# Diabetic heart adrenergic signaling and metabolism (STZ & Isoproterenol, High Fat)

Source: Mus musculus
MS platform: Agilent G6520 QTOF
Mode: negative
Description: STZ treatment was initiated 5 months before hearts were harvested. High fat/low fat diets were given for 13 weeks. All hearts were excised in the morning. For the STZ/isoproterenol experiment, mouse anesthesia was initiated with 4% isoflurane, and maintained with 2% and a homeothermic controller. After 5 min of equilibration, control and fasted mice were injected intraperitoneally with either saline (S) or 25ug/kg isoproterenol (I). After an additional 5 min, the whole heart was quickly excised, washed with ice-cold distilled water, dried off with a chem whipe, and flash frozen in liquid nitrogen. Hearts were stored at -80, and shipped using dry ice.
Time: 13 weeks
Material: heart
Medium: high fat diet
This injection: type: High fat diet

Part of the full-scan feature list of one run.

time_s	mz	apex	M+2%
95	766.507	4.3e4	13
95	774.512	2.8e4	16
96	626.501	1.8e4	-
107	355.093	6.4e3	-
109	575.303	1.8e4	-
110	549.286	7.0e3	-
111	577.317	3.6e4	-
112	521.256	5.7e3	-
114	578.314	3.2e4	-
114	556.298	3.1e4	-
114	554.311	3.0e4	-
114	457.217	5.7e3	-
115	580.313	2.4e4	-
115	602.298	2.4e4	80
115	626.320	2.3e4	-
115	628.307	2.0e4	26
115	530.279	1.8e4	36
115	582.335	1.3e4	56
115	480.288	8.1e3	-
115	627.505	6.4e3	-
115	504.287	5.3e3	-
116	433.217	9.8e3	-
116	598.289	5.5e3	-
117	409.217	1.3e4	-
117	435.232	8.5e3	-
117	297.228	6.8e3	-
118	413.272	2.2e4	-
118	541.343	1.2e4	-
118	558.305	8.9e3	27
118	481.215	8.1e3	-
118	552.293	7.8e3	-
118	437.242	7.5e3	40
119	415.286	3.2e4	17
119	995.974	2.7e4	5
119	539.326	6.6e3	-
119	461.266	6.5e3	-
120	277.108	2.3e4	-
120	590.527	9.4e3	23
121	279.218	1.0e5	-
121	59.009	2.2e4	-
121	309.207	1.2e4	-
121	389.252	1.0e4	-
121	309.259	8.5e3	-
122	619.561	5.8e3	-
123	281.234	1.7e5	-
123	283.248	2.4e4	-
123	445.167	1.4e4	9
123	327.216	1.0e4	-
124	253.203	7.8e3	-
124	303.217	7.8e3	-
124	331.248	6.3e3	-
124	473.199	6.1e3	-
124	305.232	5.3e3	-
125	121.032	2.2e4	-
126	285.209	5.1e3	-
127	255.219	8.5e4	-
127	336.310	1.9e4	6
127	618.557	1.2e4	-
127	461.340	1.0e4	-
127	405.138	9.4e3	12
127	329.235	7.1e3	-
128	223.016	1.4e4	21
128	239.046	1.2e4	-
128	165.031	1.1e4	-
128	297.032	7.4e3	23
128	641.545	6.8e3	-
128	646.586	6.5e3	-
128	401.306	5.9e3	-
130	766.510	1.3e5	13
130	774.514	1.2e5	-
130	790.513	1.5e4	-
130	792.525	1.3e4	25
130	258.061	9.1e3	-
130	802.544	5.3e3	46
131	654.530	5.9e4	-
131	626.503	3.1e4	-
131	391.242	2.6e4	-
131	822.548	2.2e4	50
131	796.532	7.0e3	40
131	365.229	5.0e3	-
132	703.480	1.9e4	48
132	680.530	1.5e4	-
132	393.251	1.5e4	21
132	513.313	1.1e4	41
132	279.027	1.1e4	36
132	551.303	6.7e3	-
132	421.125	5.7e3	38
133	577.319	3.6e4	-
133	678.521	1.3e4	-
133	672.561	6.3e3	-
134	679.506	1.9e4	-
134	670.560	1.4e4	-
135	629.462	5.3e4	29
136	627.452	6.3e4	-
137	731.508	7.2e3	-
137	671.562	6.6e3	-
138	655.477	1.1e5	-
138	682.563	8.1e4	63
139	955.938	4.5e5	33
139	653.466	1.2e5	-
139	614.503	3.1e4	39
140	656.537	8.7e4	-
140	657.524	4.0e4	-
140	658.541	3.2e4	-
140	642.532	2.7e4	35
140	677.518	2.4e4	-
140	982.956	2.0e4	5
140	681.501	1.3e4	-
140	686.573	1.1e4	-
140	668.548	9.3e3	-
140	134.885	9.3e3	-
140	709.915	6.1e3	-
140	669.542	5.5e3	-
140	116.920	5.0e3	-
141	441.113	2.6e4	45
141	640.518	1.7e4	-
141	119.028	1.6e4	-
142	211.067	5.4e3	-
143	313.083	7.5e4	35
143	264.146	1.7e4	-
143	355.093	1.5e4	38
144	558.309	1.2e5	-
144	530.280	9.8e4	34
144	277.108	2.8e4	-
144	528.286	2.0e4	-
144	327.217	5.4e3	-
145	626.321	2.0e5	33
145	552.290	3.1e4	-
145	504.288	2.6e4	-
145	121.032	2.6e4	-
145	630.332	1.5e4	21
145	481.217	1.4e4	-
145	253.203	9.7e3	-
145	457.216	8.4e3	-
145	303.218	8.0e3	-
145	225.173	7.2e3	-
145	251.188	6.7e3	-
145	483.231	5.4e3	-
146	580.332	1.6e5	-
146	579.323	5.7e4	-
146	297.228	3.0e4	-
146	435.232	2.8e4	-
146	506.303	2.0e4	-
146	433.217	2.0e4	-
146	283.249	1.6e4	-
146	295.213	1.5e4	-
146	776.524	1.5e4	-
146	538.328	1.3e4	-
146	500.337	1.2e4	-
146	269.198	9.6e3	-
146	152.986	7.8e3	-
146	1121.637	7.5e3	79
146	1101.659	7.2e3	-
146	459.230	6.6e3	-
146	498.321	6.4e3	-
146	1149.667	6.0e3	39
146	461.246	6.0e3	-
146	1073.626	5.1e3	-
146	802.553	5.0e3	-
147	582.353	5.3e5	-
147	554.322	4.2e5	-
147	556.303	1.2e5	-
147	508.319	7.6e4	6
147	480.289	6.6e4	5
147	409.217	5.0e4	4
147	463.263	1.6e4	-
147	1077.663	1.5e4	39
147	494.304	1.2e4	-
147	568.339	1.1e4	-
147	464.271	8.9e3	-
147	1105.700	8.7e3	24
147	1049.631	7.1e3	-
147	540.318	7.1e3	-
147	1103.677	5.7e3	-
147	180.008	5.0e3	-
148	584.339	1.2e5	7
148	437.248	6.7e4	6
148	560.308	3.7e4	-
148	932.565	1.4e4	20
148	522.334	1.3e4	-
148	1053.625	9.4e3	44
148	1081.655	7.2e3	45
148	946.580	6.1e3	19
148	904.534	5.5e3	20
148	958.578	5.2e3	-
148	241.069	5.1e3	-
149	960.594	1.0e4	19
149	241.168	7.9e3	-
149	134.039	6.5e3	-
149	239.152	6.2e3	-
149	496.263	5.1e3	-
151	277.046	5.3e3	-
152	111.012	2.5e4	-
155	187.122	5.9e3	-
165	489.256	5.4e3	9
167	279.024	7.4e4	37
169	243.049	5.3e4	3
169	110.017	5.0e3	-
170	582.213	1.9e4	45
171	528.284	1.4e4	-
171	1071.507	6.0e3	43
172	327.216	2.6e4	-
172	1049.524	2.2e4	-
173	524.256	7.0e5	15
173	1025.525	1.1e4	43
173	473.261	6.9e3	-
173	522.240	5.0e3	-
175	421.208	8.7e5	8
175	500.256	1.7e5	9
175	303.217	8.9e3	-
176	460.262	7.9e3	-
176	1003.541	7.1e3	-
176	1001.525	5.6e3	-
177	462.278	5.1e4	-
177	1005.555	9.9e3	29
178	196.026	6.5e3	-
178	504.286	6.1e3	-
179	436.263	7.9e4	5
179	368.959	2.9e4	-
179	121.021	6.1e3	-
179	981.554	6.1e3	-
180	478.273	1.8e5	-
180	476.257	8.8e4	-
180	957.557	5.1e3	-
181	464.293	4.5e4	-
181	959.574	8.3e3	-
181	536.227	5.3e3	-
182	961.585	9.5e3	-
183	480.288	4.1e5	4
183	283.249	1.7e4	4
183	293.164	1.4e4	-
184	452.258	1.1e5	4
184	309.158	5.1e3	-
186	538.243	1.3e4	44
189	339.183	4.3e4	8
189	265.133	3.2e4	6
189	163.050	8.4e3	-
190	465.285	6.6e4	12
191	134.038	6.6e3	-
192	239.054	5.6e3	-
193	325.168	1.5e5	7
194	207.057	5.4e3	-
195	207.126	1.1e4	-
196	183.001	6.7e3	-
198	311.152	1.5e5	7
198	309.130	8.8e3	-
202	390.249	2.5e4	9
203	297.137	5.3e4	6
203	388.233	1.7e4	-
207	979.980	1.2e5	-
207	386.218	1.5e4	-
207	817.470	7.1e3	-
209	362.219	9.9e3	-
211	405.137	7.0e3	-
214	242.064	7.7e3	-
215	355.247	6.0e4	-
215	888.541	3.7e4	53
216	864.501	3.7e4	50
216	814.503	6.2e3	-
217	357.262	3.7e4	-
220	363.193	2.0e4	-
220	359.277	1.5e4	-
221	327.217	2.5e6	-
221	365.199	1.2e4	-
221	793.480	7.7e3	-
222	507.274	1.5e4	-
222	1156.752	7.0e3	74
223	329.232	1.1e6	-
223	331.248	7.5e5	-
223	130.078	1.0e5	-
223	325.200	1.1e4	-
223	509.288	6.0e3	-
224	333.260	6.1e4	-
228	367.216	5.1e3	-
229	335.278	1.4e4	-
231	303.217	2.8e6	-
231	305.233	7.1e5	-
231	769.473	3.7e4	-
231	1132.753	9.2e3	62
232	483.275	1.8e4	-
232	259.229	7.2e3	-
233	307.249	6.9e5	-
236	309.264	4.8e5	-
236	301.202	5.5e4	-
236	341.195	7.3e3	-
237	339.192	1.4e4	-
237	293.233	8.3e3	-
237	323.278	5.0e3	-
238	295.249	4.5e4	-
239	1110.768	2.1e4	-
239	819.488	1.2e4	-
240	1108.755	1.5e4	-
241	377.218	1.2e4	-
242	281.234	9.3e6	-
243	776.524	1.5e4	-
243	790.504	9.1e3	-
244	742.510	3.0e4	-
244	179.045	2.4e4	-
244	461.291	2.1e4	-
244	1086.768	1.8e4	-
244	804.524	1.4e4	21
244	583.446	1.2e4	-
244	792.520	9.4e3	-
244	585.461	8.3e3	-
244	1113.786	5.0e3	-
245	459.276	2.5e4	-
245	186.996	1.0e4	-
245	750.514	6.7e3	28
245	463.304	5.5e3	-
246	279.219	1.0e7	-
246	283.249	1.8e6	2
246	337.294	4.3e4	-
246	1084.754	1.9e4	-
246	1062.769	1.1e4	-
246	375.205	8.1e3	-
246	581.430	7.7e3	-
246	317.204	7.5e3	-
247	215.020	5.2e4	35
247	743.511	1.4e4	-
247	315.193	6.6e3	-
248	269.234	6.6e4	-
248	267.219	5.6e4	-
248	89.018	5.1e3	-
249	277.203	6.1e5	-
249	1060.756	1.6e4	-
250	311.278	3.6e4	4
250	297.233	2.9e4	9
250	795.487	8.4e3	-
251	255.219	6.1e6	2
251	351.204	1.1e4	-
251	265.203	8.2e3	-
251	1036.755	7.9e3	32
251	275.187	6.5e3	-
251	435.277	6.2e3	-
252	253.204	8.0e5	-
252	816.500	1.3e4	52
252	1176.193	1.2e4	12
252	172.980	5.3e3	-
254	241.204	4.5e4	-
254	295.213	3.5e4	-
254	343.211	2.0e4	-
255	251.188	1.7e5	-
255	249.172	2.5e4	-
255	535.281	8.3e3	-
255	345.225	7.1e3	-
256	239.187	6.5e3	-
257	181.060	6.6e3	-
257	113.016	6.1e3	-
257	555.249	5.3e3	-
258	296.120	1.0e4	-
259	227.189	3.8e5	2
260	269.199	1.7e4	-
261	225.173	1.2e5	-
261	319.212	6.8e4	-
261	509.266	2.9e4	-
261	511.281	1.5e4	8
261	321.225	9.1e3	-
262	237.173	9.8e3	-
264	293.196	1.1e4	-
266	116.064	4.8e5	1
266	366.091	5.2e3	-
267	223.157	5.7e4	-
267	267.183	2.2e4	-
267	367.088	2.1e4	-
267	405.137	9.9e3	16
267	166.018	7.0e3	-
268	310.110	1.6e4	-
269	507.250	2.8e4	-
269	213.173	6.3e3	-
272	484.254	8.6e3	-
272	299.241	5.3e3	-
273	365.324	1.1e4	6
275	483.251	3.2e4	-
275	243.182	8.2e3	-
276	188.009	1.0e4	-
278	771.486	1.7e4	-
279	199.158	4.5e4	-
279	295.212	4.3e4	-
280	241.167	2.8e4	-
281	297.227	1.3e4	-
282	200.161	6.2e3	-
285	197.142	1.1e4	-
286	339.310	7.8e3	-
287	364.213	6.2e3	-
288	239.151	3.5e4	-
289	164.061	4.3e4	-
290	135.022	8.7e4	-
292	165.064	5.3e3	-
293	203.070	1.6e4	-
296	293.162	1.7e4	-
301	284.101	5.2e3	-
303	215.152	1.2e4	-
305	978.943	7.4e3	-
306	936.592	2.7e4	-
307	283.099	3.9e4	-
308	840.516	4.4e4	-
308	148.034	1.0e4	-
309	299.072	5.3e3	-
310	935.590	4.5e4	-
310	864.543	4.0e4	48
